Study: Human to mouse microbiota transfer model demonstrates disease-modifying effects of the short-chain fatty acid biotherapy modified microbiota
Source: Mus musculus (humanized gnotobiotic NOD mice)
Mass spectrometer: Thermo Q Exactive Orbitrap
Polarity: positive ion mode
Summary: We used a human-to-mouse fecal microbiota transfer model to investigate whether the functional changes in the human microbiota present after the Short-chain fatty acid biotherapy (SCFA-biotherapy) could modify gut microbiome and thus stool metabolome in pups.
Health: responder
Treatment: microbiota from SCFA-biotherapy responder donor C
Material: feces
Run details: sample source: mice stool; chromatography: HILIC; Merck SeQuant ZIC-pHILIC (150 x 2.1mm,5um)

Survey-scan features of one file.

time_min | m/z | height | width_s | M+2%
21.26 | 317.0975 | 1.6e6 | 20 | -
21.27 | 139.0182 | 3.8e6 | 498 | -
21.27 | 398.1921 | 3.5e6 | 30 | -
21.27 | 347.1945 | 2.9e6 | 19 | -
21.27 | 163.1081 | 1.8e6 | 16 | -
21.27 | 230.1503 | 1.8e6 | 20 | -
21.27 | 188.1399 | 1.7e6 | 19 | -
21.29 | 404.2028 | 2.7e6 | 12 | -
21.29 | 330.1671 | 1.7e6 | 9 | -
21.29 | 437.2251 | 1.6e6 | 17 | -
21.34 | 359.1814 | 3.6e6 | 24 | -
21.34 | 202.1445 | 1.8e6 | 26 | -
21.34 | 442.1993 | 1.5e6 | 11 | -
21.34 | 465.2090 | 1.2e6 | 22 | -
21.34 | 357.1658 | 1.1e6 | 30 | -
21.37 | 260.1972 | 4.3e6 | 13 | -
21.37 | 279.1552 | 2.1e6 | 27 | -
21.37 | 341.1338 | 1.3e6 | 12 | -
21.37 | 331.1497 | 1.2e6 | 23 | -
21.38 | 327.2032 | 4.0e6 | 20 | -
21.38 | 214.1554 | 2.3e6 | 15 | -
21.38 | 416.1555 | 1.9e6 | 16 | -
21.38 | 407.2024 | 1.4e6 | 10 | -
21.38 | 191.1396 | 1.4e6 | 13 | -
21.40 | 97.9914 | 4.2e6 | 7 | -
21.41 | 454.2036 | 1.9e6 | 33 | -
21.41 | 415.1719 | 1.1e6 | 23 | -
21.43 | 116.0708 | 2.8e6 | 16 | -
21.43 | 259.1406 | 2.2e6 | 17 | -
21.43 | 330.1755 | 1.3e6 | 11 | -
21.45 | 133.0974 | 4.8e6 | 12 | -
21.48 | 195.1134 | 3.1e6 | 33 | -
21.48 | 285.1449 | 3.1e6 | 60 | -
21.48 | 363.1764 | 3.0e6 | 32 | -
21.48 | 132.1021 | 1.5e6 | 25 | -
21.49 | 146.1655 | 4.5e6 | 96 | -
21.49 | 236.1762 | 3.3e6 | 18 | -
21.49 | 229.1662 | 2.6e6 | 18 | -
21.49 | 237.1240 | 1.8e6 | 27 | -
21.49 | 228.1698 | 1.4e6 | 15 | -
21.49 | 256.1388 | 1.3e6 | 46 | -
21.49 | 387.1761 | 1.2e6 | 40 | -
21.51 | 389.1921 | 2.7e6 | 16 | -
21.51 | 405.1869 | 1.3e6 | 33 | -
21.51 | 377.1188 | 1.2e6 | 16 | -
21.54 | 287.2446 | 2.1e6 | 66 | -
21.54 | 242.1615 | 1.3e6 | 14 | -
21.56 | 97.9915 | 4.7e6 | 89 | -
21.56 | 360.1650 | 4.1e6 | 29 | -
21.56 | 238.1357 | 2.8e6 | 13 | -
21.56 | 165.1027 | 1.5e6 | 68 | -
21.57 | 315.1549 | 2.9e6 | 44 | -
21.57 | 197.1291 | 2.8e6 | 29 | -
21.57 | 164.1286 | 1.8e6 | 19 | -
21.57 | 406.1331 | 1.5e6 | 16 | -
21.57 | 311.1414 | 1.4e6 | 15 | -
21.57 | 393.1875 | 1.3e6 | 20 | -
21.60 | 329.1519 | 2.9e6 | 15 | -
21.63 | 343.1985 | 4.0e6 | 15 | -
21.63 | 141.1138 | 1.6e6 | 90 | -
21.63 | 375.1753 | 1.5e6 | 26 | -
21.63 | 316.1874 | 1.4e6 | 14 | -
21.63 | 303.1191 | 1.3e6 | 14 | -
21.65 | 130.0865 | 4.6e6 | 14 | -
21.65 | 252.1346 | 3.6e6 | 14 | 7
21.65 | 354.1818 | 3.3e6 | 51 | -
21.65 | 273.1566 | 1.7e6 | 14 | -
21.65 | 192.6163 | 1.5e6 | 12 | -
21.67 | 167.1183 | 4.7e6 | 17 | -
21.67 | 274.1397 | 2.9e6 | 30 | -
21.67 | 186.1243 | 2.7e6 | 18 | -
21.68 | 276.1560 | 4.7e6 | 51 | -
21.68 | 211.1447 | 2.1e6 | 19 | -
21.68 | 423.1982 | 1.8e6 | 14 | -
21.68 | 144.1022 | 1.6e6 | 14 | -
21.70 | 174.1242 | 1.1e6 | 14 | -
21.71 | 254.1503 | 1.9e6 | 16 | -
21.79 | 181.1341 | 4.4e6 | 21 | -
21.79 | 117.1025 | 2.2e6 | 19 | -
21.81 | 259.1292 | 5.2e6 | 19 | -
21.81 | 162.0765 | 3.0e6 | 30 | -
21.81 | 135.0920 | 1.9e6 | 46 | -
21.81 | 214.1084 | 1.8e6 | 19 | -
21.81 | 260.1496 | 1.3e6 | 29 | -
21.81 | 164.0672 | 1.1e6 | 68 | -
21.82 | 216.1348 | 2.3e6 | 20 | -
21.87 | 229.1189 | 5.4e6 | 44 | -
21.97 | 289.1393 | 5.8e6 | 18 | -
21.97 | 219.1345 | 3.7e6 | 27 | -
21.97 | 206.1393 | 1.2e6 | 19 | -
21.97 | 154.0867 | 1.1e6 | 24 | -
21.98 | 349.1609 | 4.0e6 | 20 | -
21.98 | 234.1342 | 3.7e6 | 41 | 3
22.02 | 182.1029 | 3.3e6 | 47 | -
22.02 | 189.1352 | 2.3e6 | 20 | -
22.08 | 423.1244 | 1.6e6 | 18 | -
22.10 | 439.1930 | 2.0e6 | 14 | -
22.14 | 275.1719 | 2.4e6 | 17 | -
22.14 | 337.1719 | 1.4e6 | 15 | -
22.17 | 358.2009 | 2.4e6 | 16 | 5
22.17 | 229.1300 | 1.1e6 | 22 | -
22.19 | 191.1032 | 2.4e6 | 13 | -
22.21 | 169.0952 | 3.3e6 | 15 | -
22.21 | 129.1025 | 1.9e6 | 16 | -
22.22 | 257.6408 | 1.2e6 | 15 | -
22.24 | 155.1274 | 2.6e6 | 13 | -
22.27 | 304.1504 | 1.3e6 | 65 | -
22.28 | 319.1641 | 2.0e6 | 17 | -
22.38 | 241.1188 | 1.5e6 | 26 | -
22.56 | 378.1763 | 3.4e6 | 41 | -
22.64 | 204.1348 | 2.8e6 | 76 | -
22.83 | 165.1027 | 1.1e6 | 46 | -
22.94 | 293.1548 | 1.2e6 | 41 | -
23.12 | 250.1292 | 2.3e6 | 45 | -
23.12 | 235.1083 | 1.2e6 | 55 | -
23.13 | 97.9915 | 3.9e6 | 17 | -
23.34 | 97.9915 | 4.2e6 | 26 | -
23.39 | 146.1291 | 1.2e6 | 32 | -
23.44 | 219.1090 | 1.3e6 | 19 | -
23.45 | 176.1162 | 1.8e6 | 21 | -
23.52 | 174.1243 | 2.9e6 | 44 | -
23.53 | 386.2072 | 1.2e6 | 19 | -
23.53 | 175.1036 | 1.1e6 | 24 | -
23.55 | 175.0938 | 1.2e6 | 7 | -
23.56 | 232.1296 | 2.5e6 | 61 | -
23.56 | 175.1444 | 1.3e6 | 9 | -
24.06 | 115.0868 | 5.3e6 | 30 | -
24.06 | 218.1140 | 3.9e6 | 57 | -
24.06 | 215.0934 | 1.4e6 | 88 | -
24.14 | 97.9915 | 4.8e6 | 187 | -
24.19 | 278.1352 | 1.7e6 | 35 | -
24.58 | 202.1193 | 2.5e6 | 70 | -
25.32 | 244.1410 | 1.5e6 | 78 | -
25.32 | 161.0918 | 1.1e6 | 33 | -
26.30 | 172.1086 | 2.0e6 | 85 | -
26.86 | 214.1303 | 1.4e6 | 40 | -
27.07 | 234.0776 | 4.2e6 | 99 | 5
27.07 | 317.1727 | 3.1e6 | 8 | 2
27.07 | 196.9550 | 1.3e6 | 8 | -
27.10 | 183.0658 | 2.4e6 | 10 | -
27.10 | 161.0970 | 2.1e6 | 11 | -
27.10 | 294.2068 | 1.7e6 | 10 | -
27.10 | 104.0708 | 1.2e6 | 19 | -
27.12 | 165.0551 | 2.9e6 | 10 | -
27.12 | 221.1178 | 1.6e6 | 10 | -
27.12 | 312.2174 | 1.5e6 | 9 | -
27.12 | 277.1803 | 1.4e6 | 10 | -
27.12 | 203.1074 | 1.1e6 | 10 | -
27.13 | 214.0913 | 3.9e6 | 210 | -
27.13 | 296.2226 | 1.4e6 | 8 | -
27.15 | 102.0915 | 1.5e6 | 20 | -
27.15 | 274.9324 | 1.2e6 | 7 | -
27.16 | 171.1133 | 2.8e6 | 100 | -
27.33 | 349.2650 | 1.5e6 | 22 | -
27.35 | 194.1183 | 2.3e6 | 42 | -
27.40 | 272.2589 | 1.1e6 | 22 | -
27.41 | 144.1386 | 3.5e6 | 22 | -
27.41 | 462.3506 | 1.1e6 | 25 | -
27.43 | 278.2132 | 4.0e6 | 17 | -
27.43 | 223.0971 | 3.5e6 | 27 | -
27.43 | 340.3270 | 1.7e6 | 4 | -
27.43 | 238.1808 | 1.6e6 | 21 | -
27.43 | 234.1856 | 1.4e6 | 29 | -
27.43 | 275.1757 | 1.3e6 | 17 | -
27.43 | 197.1292 | 1.2e6 | 19 | -
27.43 | 340.1826 | 1.2e6 | 5 | -
27.43 | 329.0061 | 1.2e6 | 13 | -
27.43 | 199.1699 | 1.2e6 | 17 | -
27.43 | 343.2952 | 1.2e6 | 22 | -
27.44 | 228.1962 | 4.9e6 | 29 | -
27.44 | 149.0237 | 4.8e6 | 28 | -
27.44 | 222.1494 | 3.4e6 | 19 | -
27.44 | 360.1815 | 3.1e6 | 12 | -
27.44 | 172.1336 | 2.4e6 | 47 | -
27.44 | 472.3779 | 2.2e6 | 28 | -
27.44 | 209.1654 | 1.8e6 | 20 | -
27.44 | 207.1596 | 1.5e6 | 23 | -
27.44 | 238.1444 | 1.5e6 | 24 | -
27.44 | 208.1702 | 1.2e6 | 19 | -
27.44 | 453.4479 | 1.1e6 | 5 | -
27.46 | 158.1543 | 4.7e6 | 23 | -
27.46 | 279.1594 | 3.7e6 | 22 | -
27.46 | 177.0552 | 3.5e6 | 21 | -
27.46 | 383.2177 | 3.0e6 | 28 | -
27.46 | 343.1540 | 2.8e6 | 24 | -
27.46 | 340.2167 | 2.5e6 | 37 | -
27.46 | 340.2264 | 2.3e6 | 27 | -
27.46 | 220.1337 | 1.8e6 | 24 | -
27.46 | 192.1388 | 1.8e6 | 19 | -
27.46 | 453.2784 | 1.7e6 | 29 | -
27.46 | 702.4966 | 1.4e6 | 26 | -
27.46 | 229.1819 | 1.2e6 | 29 | -
27.46 | 304.2488 | 1.1e6 | 27 | -
27.46 | 149.1177 | 1.1e6 | 14 | -
27.46 | 243.2070 | 1.1e6 | 14 | -
27.46 | 256.1549 | 1.1e6 | 26 | -
27.47 | 400.2446 | 5.0e6 | 29 | -
27.47 | 340.3154 | 1.5e6 | 5 | -
27.47 | 453.3972 | 1.2e6 | 30 | -
27.47 | 682.5204 | 1.1e6 | 28 | -
